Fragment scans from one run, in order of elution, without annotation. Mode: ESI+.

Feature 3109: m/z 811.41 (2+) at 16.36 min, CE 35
737.02 ... 999
736.33 ... 579
680.52 ... 452
679.86 ... 329
788.18 ... 236
1164.48 ... 180
722.78 ... 175
1165.47 ... 170
666.18 ... 169
1065.52 ... 86
788.97 ... 83
793.66 ... 83
1222.63 ... 81
801.72 ... 76
1066.58 ... 66
1221.51 ... 64
728.19 ... 55
737.91 ... 49
994.50 ... 46
1166.60 ... 44

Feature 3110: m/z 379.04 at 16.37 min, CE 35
310.98 ... 999
310.04 ... 353

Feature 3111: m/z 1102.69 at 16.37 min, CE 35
665.28 ... 999
666.33 ... 882
1084.62 ... 382
647.32 ... 236
1044.51 ... 223
648.33 ... 192
485.27 ... 165
486.30 ... 159
1083.52 ... 117
1043.69 ... 90
892.44 ... 87
608.28 ... 75
893.41 ... 68
891.42 ... 67
971.53 ... 56
834.57 ... 51
339.40 ... 49
598.25 ... 48
607.10 ... 47
487.35 ... 47
536.27 ... 42
504.35 ... 41
988.76 ... 41

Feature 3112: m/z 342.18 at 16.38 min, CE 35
163.01 ... 999
324.95 ... 827
117.16 ... 314
324.33 ... 272
274.03 ... 183
323.48 ... 70

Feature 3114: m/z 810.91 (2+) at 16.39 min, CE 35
737.01 ... 999
736.27 ... 956
679.86 ... 529
680.54 ... 428
788.11 ... 287
1164.52 ... 237
1165.51 ... 153
666.59 ... 145
793.13 ... 142
1221.61 ... 132
665.91 ... 121
723.06 ... 119
1065.50 ... 109
994.39 ... 98
722.44 ... 92
789.00 ... 75
794.09 ... 73
1066.50 ... 69
801.65 ... 69
1222.60 ... 57
308.28 ... 49
1166.71 ... 47
727.54 ... 41

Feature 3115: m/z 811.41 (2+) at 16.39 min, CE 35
736.68 ... 999
680.53 ... 353
737.55 ... 204
679.81 ... 183
788.62 ... 179
666.06 ... 138
1164.53 ... 125
1165.50 ... 102
723.13 ... 101
1065.47 ... 61
787.84 ... 57
793.13 ... 53
1221.53 ... 52
801.79 ... 48
727.67 ... 46
722.29 ... 42
793.86 ... 42
1066.44 ... 42
1222.63 ... 41

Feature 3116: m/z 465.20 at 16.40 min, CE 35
447.14 ... 999
348.13 ... 115
429.12 ... 108
219.12 ... 80
201.08 ... 68

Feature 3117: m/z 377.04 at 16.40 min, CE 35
308.98 ... 999
307.98 ... 357

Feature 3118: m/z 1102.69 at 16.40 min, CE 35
666.39 ... 999
665.33 ... 836
1084.68 ... 378
648.44 ... 321
1044.36 ... 290
647.47 ... 247
486.26 ... 238
485.32 ... 161
892.48 ... 113
608.35 ... 95
607.37 ... 91
893.60 ... 82
339.33 ... 67
971.62 ... 63
504.34 ... 56
989.50 ... 53
487.18 ... 52
891.57 ... 52
874.50 ... 49
391.27 ... 48
505.15 ... 42
1083.90 ... 41

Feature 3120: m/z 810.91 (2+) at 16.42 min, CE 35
736.36 ... 999
680.13 ... 866
737.03 ... 783
1164.53 ... 311
788.10 ... 309
722.60 ... 253
793.77 ... 157
1165.54 ... 140
1221.67 ... 127
1065.54 ... 123
666.45 ... 116
665.81 ... 91
789.02 ... 82
680.97 ... 80
1222.59 ... 71
1066.60 ... 61
994.46 ... 57
727.93 ... 52
792.81 ... 49
723.44 ... 47
801.73 ... 46

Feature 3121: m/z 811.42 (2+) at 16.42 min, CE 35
737.24 ... 999
680.24 ... 538
736.49 ... 464
788.26 ... 184
681.00 ... 177
1165.54 ... 160
793.57 ... 143
1164.55 ... 142
666.54 ... 133
723.06 ... 117
1066.52 ... 86
789.04 ... 83
1222.58 ... 76
801.82 ... 71
665.81 ... 66
1166.60 ... 55
1065.57 ... 52
1221.51 ... 44

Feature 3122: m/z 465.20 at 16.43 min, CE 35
447.15 ... 999
429.16 ... 129
348.20 ... 126
219.11 ... 103
201.19 ... 54

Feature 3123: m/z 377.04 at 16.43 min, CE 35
309.00 ... 999
307.96 ... 318

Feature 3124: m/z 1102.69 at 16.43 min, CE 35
665.31 ... 999
666.30 ... 844
1084.67 ... 411
647.32 ... 284
648.43 ... 269
486.33 ... 216
1044.46 ... 192
485.36 ... 182
1083.52 ... 153
892.41 ... 139
971.55 ... 81
893.42 ... 80
607.38 ... 79
608.36 ... 74
339.35 ... 59
1043.31 ... 53
505.32 ... 52
487.21 ... 51
391.29 ... 50
989.47 ... 46

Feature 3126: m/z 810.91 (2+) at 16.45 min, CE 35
736.31 ... 999
737.00 ... 955
680.08 ... 887
1164.57 ... 315
788.10 ... 298
722.66 ... 222
666.02 ... 214
1165.58 ... 155
1065.53 ... 137
1221.57 ... 127
793.70 ... 95
728.13 ... 94
681.06 ... 88
1222.58 ... 77
801.73 ... 75
1066.51 ... 68
994.54 ... 55
788.98 ... 54
792.98 ... 50
308.22 ... 46
723.58 ... 43

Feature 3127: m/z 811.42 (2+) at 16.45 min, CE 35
736.71 ... 999
680.60 ... 344
737.47 ... 310
679.96 ... 240
1165.60 ... 171
788.27 ... 169
666.21 ... 134
722.74 ... 130
1164.57 ... 114
789.00 ... 79
1066.57 ... 79
793.96 ... 69
793.20 ... 69
1222.64 ... 65
728.01 ... 64
723.53 ... 62
1166.73 ... 61
1065.59 ... 50
1221.64 ... 45
995.58 ... 44
801.70 ... 43

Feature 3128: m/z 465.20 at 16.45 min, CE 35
447.21 ... 999
429.15 ... 143
348.13 ... 110
219.23 ... 108
201.17 ... 62

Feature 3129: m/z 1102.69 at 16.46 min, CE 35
665.31 ... 999
666.31 ... 737
1084.55 ... 356
647.32 ... 326
485.28 ... 271
1044.49 ... 213
648.44 ... 212
486.22 ... 211
1083.59 ... 141
1043.40 ... 138
892.53 ... 125
607.27 ... 99
339.21 ... 63
989.56 ... 61
504.43 ... 58
891.41 ... 53
745.58 ... 51
860.44 ... 50
391.29 ... 49
608.34 ... 49
971.51 ... 46
536.31 ... 45
487.29 ... 42
893.51 ... 41

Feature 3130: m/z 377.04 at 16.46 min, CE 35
308.96 ... 999
307.95 ... 311

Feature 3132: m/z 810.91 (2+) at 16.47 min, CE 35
736.40 ... 999
680.06 ... 826
737.01 ... 816
1164.53 ... 303
788.17 ... 277
666.08 ... 239
793.59 ... 147
1165.59 ... 145
722.35 ... 130
1221.56 ... 128
1065.53 ... 120
723.04 ... 108
727.88 ... 95
994.41 ... 76
1222.58 ... 71
680.92 ... 70
792.85 ... 56
1066.54 ... 48
995.56 ... 45
308.18 ... 42

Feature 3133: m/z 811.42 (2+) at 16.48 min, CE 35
736.75 ... 999
680.29 ... 471
737.58 ... 375
788.26 ... 182
1165.52 ... 164
681.04 ... 134
723.13 ... 130
793.68 ... 112
1222.56 ... 102
1164.56 ... 94
789.14 ... 90
666.16 ... 90
1066.49 ... 63
667.02 ... 56
802.11 ... 53
1065.51 ... 48
728.49 ... 46
1166.58 ... 45
722.41 ... 45
995.61 ... 42
1221.56 ... 40

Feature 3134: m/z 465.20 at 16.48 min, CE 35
447.26 ... 999
429.15 ... 126
348.17 ... 113
219.21 ... 92
201.19 ... 62

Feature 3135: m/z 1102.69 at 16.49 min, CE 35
665.30 ... 999
666.27 ... 979
1084.72 ... 395
648.29 ... 352
647.28 ... 315
1044.37 ... 226
486.33 ... 226
485.38 ... 209
892.19 ... 145
1083.77 ... 128
607.33 ... 107
339.28 ... 101
893.35 ... 91
608.28 ... 73
487.41 ... 73
971.51 ... 71
1043.33 ... 53
504.36 ... 52
989.50 ... 51
874.83 ... 45
514.25 ... 44

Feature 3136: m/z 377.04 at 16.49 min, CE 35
308.96 ... 999
307.99 ... 294

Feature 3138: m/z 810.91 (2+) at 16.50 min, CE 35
736.31 ... 999
737.00 ... 940
680.17 ... 891
788.10 ... 360
1164.48 ... 294
666.11 ... 257
722.62 ... 188
1165.52 ... 173
1221.53 ... 171
1065.47 ... 151
727.89 ... 122
793.70 ... 114
1222.58 ... 82
801.68 ... 80
994.45 ... 61
792.80 ... 59
1066.58 ... 53
723.40 ... 50
1166.59 ... 46
308.29 ... 45
538.27 ... 43

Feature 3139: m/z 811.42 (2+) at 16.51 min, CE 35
736.93 ... 999
680.25 ... 362
788.52 ... 181
1165.55 ... 138
793.74 ... 118
722.82 ... 98
666.28 ... 92
680.89 ... 84
1066.44 ... 76
728.11 ... 73
1164.67 ... 70
1222.63 ... 52
802.22 ... 42

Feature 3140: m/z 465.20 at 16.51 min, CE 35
447.17 ... 999
429.21 ... 147
348.18 ... 125
219.12 ... 105
201.15 ... 58

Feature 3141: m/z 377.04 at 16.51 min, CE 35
308.92 ... 999
307.93 ... 284

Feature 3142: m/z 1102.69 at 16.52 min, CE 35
665.25 ... 999
666.25 ... 844
1084.67 ... 436
648.31 ... 282
485.36 ... 279
647.34 ... 269
1044.35 ... 230
486.32 ... 219
607.41 ... 151
892.45 ... 130
1083.67 ... 123
608.37 ... 81
1043.42 ... 79
891.65 ... 75
746.44 ... 69
893.49 ... 62
339.08 ... 62
632.50 ... 55
971.45 ... 53
536.05 ... 52
504.34 ... 51
745.47 ... 47
487.19 ... 43
989.69 ... 40

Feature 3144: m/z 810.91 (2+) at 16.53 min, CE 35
736.39 ... 999
680.07 ... 771
737.02 ... 705
788.14 ... 294
1164.55 ... 250
666.16 ... 222
722.64 ... 178
1165.55 ... 145
1065.53 ... 121
1221.54 ... 103
793.55 ... 102
727.78 ... 72
681.00 ... 67
994.41 ... 66
1222.52 ... 64
1066.55 ... 59
308.22 ... 40

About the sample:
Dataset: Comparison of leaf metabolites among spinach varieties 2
